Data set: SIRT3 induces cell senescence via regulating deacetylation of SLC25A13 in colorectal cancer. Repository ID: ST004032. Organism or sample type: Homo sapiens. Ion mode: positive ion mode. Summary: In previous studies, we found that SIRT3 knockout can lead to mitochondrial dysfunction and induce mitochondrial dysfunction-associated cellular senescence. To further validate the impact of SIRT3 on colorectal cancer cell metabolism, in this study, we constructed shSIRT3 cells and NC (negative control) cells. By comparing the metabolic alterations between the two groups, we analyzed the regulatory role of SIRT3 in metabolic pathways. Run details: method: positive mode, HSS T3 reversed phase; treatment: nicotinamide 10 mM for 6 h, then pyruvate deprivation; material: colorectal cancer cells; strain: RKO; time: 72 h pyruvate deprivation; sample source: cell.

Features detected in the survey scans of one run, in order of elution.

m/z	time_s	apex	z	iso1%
97.514	816	4.4e6	-	-
99.014	816	4.0e6	-	-
328.913	816	3.7e6	1	12
111.968	816	2.2e6	-	-
77.999	816	2.1e6	-	-
107.517	816	1.3e6	-	-
129.958	816	1.1e6	-	-
137.987	816	8.7e5	-	-
114.964	816	8.1e5	-	-
81.045	816	7.8e5	-	-
96.961	816	6.6e5	-	-
158.002	816	6.1e5	-	-
173.000	816	5.7e5	-	-
312.941	816	4.1e5	-	-
313.927	816	3.4e5	-	-
88.509	817	2.0e6	-	-
110.025	817	1.0e6	-	-
110.057	817	7.4e5	-	-
155.052	817	3.6e5	-	-
197.036	817	3.4e5	-	-
155.986	817	1.3e6	-	-
154.983	817	1.2e6	-	-
215.978	817	9.2e5	-	-
110.060	817	8.0e5	-	-
119.025	817	7.6e5	-	-
170.980	817	6.6e5	-	-
115.017	817	4.1e5	-	-
154.984	818	1.1e6	-	-
123.040	818	4.7e5	-	-
110.016	819	1.5e6	-	-
299.911	819	1.1e6	-	-
126.972	819	3.2e5	-	-
110.017	820	1.4e6	-	-
99.514	820	3.5e5	-	-
193.988	820	3.3e5	-	-
172.956	821	3.4e6	-	-
213.982	821	2.5e6	-	-
174.953	821	1.1e6	-	-
110.060	821	8.7e5	-	-
294.861	821	4.5e5	-	-
